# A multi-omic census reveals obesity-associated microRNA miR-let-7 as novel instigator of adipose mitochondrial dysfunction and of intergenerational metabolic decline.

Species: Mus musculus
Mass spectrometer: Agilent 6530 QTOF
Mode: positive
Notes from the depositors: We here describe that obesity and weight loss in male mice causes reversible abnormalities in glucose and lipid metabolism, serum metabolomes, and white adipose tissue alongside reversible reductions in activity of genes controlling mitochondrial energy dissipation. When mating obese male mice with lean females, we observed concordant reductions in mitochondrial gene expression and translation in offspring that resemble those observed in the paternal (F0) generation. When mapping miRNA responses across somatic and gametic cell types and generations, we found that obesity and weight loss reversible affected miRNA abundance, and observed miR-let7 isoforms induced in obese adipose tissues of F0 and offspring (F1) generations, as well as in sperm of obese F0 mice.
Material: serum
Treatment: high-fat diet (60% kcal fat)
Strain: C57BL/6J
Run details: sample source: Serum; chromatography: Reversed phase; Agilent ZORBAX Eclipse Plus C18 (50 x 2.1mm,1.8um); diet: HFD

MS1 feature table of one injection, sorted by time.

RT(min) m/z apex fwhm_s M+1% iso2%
9.16 147.078 9.1e2 4 - -
9.16 838.833 7.1e2 7 - -
9.16 900.437 6.9e2 8 - -
9.17 340.357 2.0e3 30 - -
9.17 997.685 1.5e3 16 - -
9.17 922.776 7.4e2 3 - -
9.17 906.812 7.3e2 6 - -
9.17 770.852 7.1e2 4 - -
9.17 485.192 1.2e3 4 - -
9.18 228.267 3.9e3 42 - -
9.18 298.343 7.2e2 3 - -
9.18 294.934 1.1e3 5 - -
9.18 327.191 9.6e2 10 - -
9.19 459.273 8.6e2 3 - -
9.19 566.883 1.3e3 5 - -
9.19 261.132 1.0e3 25 - -
9.19 368.425 7.1e2 5 - -
9.20 273.165 9.4e2 11 - -
9.21 145.078 1.8e3 3 - -
9.21 122.091 1.3e3 8 - -
9.21 100.184 7.9e2 9 - -
9.21 227.124 1.8e3 14 - -
9.21 147.078 8.3e2 2 - -
9.21 158.150 7.5e2 3 - -
9.21 331.210 6.9e2 3 - -
9.22 498.898 1.4e3 19 - -
9.22 184.983 9.9e2 12 - -
9.22 915.406 8.3e2 8 58 -
9.22 446.879 7.9e2 6 - -
9.22 685.433 7.8e2 4 - -
9.22 406.197 1.8e3 7 - -
9.22 663.450 1.3e3 25 - -
9.23 182.188 1.1e3 14 - -
9.23 435.332 8.2e2 4 - -
9.23 455.309 2.2e3 16 - -
9.23 501.164 1.2e3 7 - -
9.23 1013.661 9.5e2 7 - -
9.24 417.300 1.4e3 3 - -
9.24 943.981 1.2e3 3 - -
9.24 294.936 1.1e3 3 - -
9.24 405.293 1.2e3 6 - -
9.24 480.236 1.2e3 4 - -
9.24 257.301 1.1e3 6 - -
9.25 922.998 8.8e2 4 - -
9.25 150.024 8.7e2 6 - -
9.25 135.002 7.6e2 21 - -
9.25 276.163 7.4e2 2 - -
9.26 417.295 1.7e3 9 - -
9.26 195.121 9.1e2 2 - -
9.27 838.833 7.7e2 6 - -
9.27 422.324 1.4e3 15 - -
9.27 406.203 1.3e3 5 - -
9.27 64.081 1.2e3 24 - -
9.27 702.857 9.6e2 8 - -
9.27 722.502 8.8e2 18 - -
9.27 664.451 7.9e2 19 - -
9.27 685.429 7.5e2 12 - -
9.28 147.983 1.3e3 24 - -
9.28 997.692 1.1e3 7 81 -
9.28 341.358 6.9e2 11 - -
9.28 362.924 1.6e3 19 - -
9.28 405.300 1.2e3 15 - -
9.28 114.067 9.7e2 3 - -
9.28 900.446 7.1e2 3 - -
9.29 229.268 7.3e2 4 - -
9.29 501.163 1.2e3 2 - -
9.29 999.686 8.5e2 12 - -
9.29 360.339 7.4e2 12 - -
9.29 106.951 7.1e2 13 - -
9.30 342.373 1.7e3 3 31 -
9.30 242.924 1.2e3 35 - -
9.30 328.383 7.2e2 10 - -
9.30 566.884 1.3e3 7 - -
9.30 116.106 9.6e2 2 - -
9.30 770.844 9.1e2 1 - -
9.31 121.136 1.1e3 6 - -
9.32 100.155 1.3e3 7 - -
9.32 406.197 1.2e3 4 - -
9.32 128.150 7.3e2 5 - -
9.32 378.898 6.9e2 10 - -
9.33 145.077 1.7e3 3 - -
9.33 447.342 1.5e3 11 - -
9.33 426.312 8.0e2 11 - -
9.33 385.175 7.4e2 4 - -
9.33 294.936 1.1e3 4 - -
9.33 943.979 1.0e3 4 - -
9.33 158.149 7.4e2 4 - -
9.34 227.122 1.8e3 3 - -
9.34 122.092 1.3e3 18 - -
9.34 480.232 1.2e3 14 - -
9.34 103.131 9.0e2 10 - -
9.35 352.338 1.1e3 9 - -
9.35 923.007 9.4e2 7 - -
9.35 900.435 8.5e2 7 - -
9.35 664.452 8.2e2 4 - -
9.35 941.705 7.9e2 17 - -
9.35 766.526 7.3e2 19 - -
9.35 182.190 9.7e2 6 - -
9.35 327.191 7.7e2 3 - -
9.36 443.307 1.6e3 7 - -
9.36 702.864 7.7e2 5 - -
9.36 178.121 1.4e3 8 - -
9.36 566.891 8.6e2 7 - -
9.37 158.964 1.2e3 8 - -
9.37 405.293 1.1e3 6 - -
9.38 1013.667 1.2e3 17 - -
9.38 276.169 7.4e2 6 - -
9.38 229.270 6.9e2 8 - -
9.38 455.306 1.7e3 14 - -
9.38 65.019 1.1e3 11 - -
9.38 915.413 9.9e2 9 - -
9.39 443.301 1.3e3 3 - -
9.40 368.420 8.1e2 7 - -
9.40 293.176 2.9e3 8 - -
9.40 459.274 1.3e3 18 - -
9.40 406.203 1.0e3 7 - -
9.41 217.106 1.2e3 3 - -
9.41 943.982 1.1e3 3 - -
9.41 923.014 1.1e3 9 - -
9.42 362.922 1.1e3 2 - -
9.43 471.276 7.9e2 8 - -
9.43 128.149 6.9e2 3 - -
9.44 417.298 1.7e3 12 - -
9.44 943.991 1.2e3 21 - -
9.44 114.069 1.1e3 3 - -
9.44 899.438 1.2e3 10 54 -
9.44 861.607 9.3e2 24 - -
9.45 352.335 8.7e2 3 - -
9.45 276.166 7.5e2 4 - -
9.45 145.165 7.5e2 4 - -
9.45 501.162 1.4e3 14 - -
9.46 143.032 2.4e3 12 - -
9.46 145.110 8.6e2 3 - -
9.46 140.068 8.3e2 7 - -
9.46 156.041 8.3e2 4 - -
9.46 195.124 7.0e2 8 - -
9.47 306.897 1.0e3 6 - -
9.48 124.086 7.9e2 16 - -
9.49 147.978 1.6e3 6 - -
9.49 116.105 6.9e2 5 - -
9.49 280.148 1.1e3 3 - -
9.50 91.008 3.4e3 9 - -
9.50 143.029 2.0e3 15 - -
9.51 92.008 1.8e3 3 - -
9.51 187.091 1.7e3 3 - -
9.51 521.244 1.2e3 8 46 46
9.51 102.961 1.0e3 6 - -
9.51 147.074 9.1e2 3 - -
9.51 397.234 8.5e2 7 - -
9.51 417.302 8.5e2 2 - -
9.51 139.988 2.0e3 5 - -
9.51 126.963 1.4e3 4 - -
9.52 142.991 4.3e3 8 - -
9.52 279.151 2.7e3 5 - -
9.52 85.941 2.0e3 5 - -
9.52 280.150 1.4e3 3 - -
9.52 211.949 1.1e3 4 - -
9.52 346.129 9.2e2 7 - -
9.52 69.994 4.3e3 9 - -
9.52 111.020 4.2e3 8 - -
9.52 92.504 2.6e3 5 - -
9.52 147.952 1.9e3 8 - -
9.52 143.026 1.9e3 2 - -
9.52 190.979 1.3e3 5 - -
9.52 114.955 1.0e3 5 - -
9.52 106.048 9.5e2 7 - -
9.52 211.946 8.6e2 7 - -
9.52 128.018 7.3e2 7 - -
9.53 124.964 3.6e3 8 - -
9.53 100.959 3.6e3 8 - -
9.53 112.017 2.1e3 6 - -
9.53 443.306 1.3e3 6 - -
9.53 87.937 8.7e2 7 - -
9.53 86.946 7.8e2 6 - -
9.53 138.978 7.7e2 10 - -
9.54 92.006 2.3e3 8 - -
9.54 70.992 2.3e3 5 - -
9.54 227.124 1.2e3 8 - -
9.54 352.340 1.1e3 6 - -
9.55 293.885 3.0e3 5 16 37
9.55 397.231 8.0e2 5 - -
9.55 291.890 4.1e3 5 - -
9.55 332.917 9.6e2 6 - -
9.55 169.045 8.2e2 4 - -
9.55 274.911 7.5e2 4 - -
9.56 279.651 8.5e2 4 - -
9.56 873.620 7.1e2 6 66 -
9.56 314.942 7.0e2 5 - -
9.56 60.045 2.5e3 15 - -
9.56 252.860 9.9e2 5 - -
9.56 334.913 9.3e2 4 - -
9.56 421.848 7.4e2 5 - -
9.56 471.289 7.1e2 6 - -
9.57 250.864 1.3e3 4 - -
9.57 257.941 1.2e3 5 - -
9.57 503.265 1.1e3 6 - -
9.57 259.938 8.2e2 4 - -
9.57 147.078 7.2e2 4 - -
9.57 273.917 3.4e3 6 - -
9.57 223.989 3.0e3 12 - -
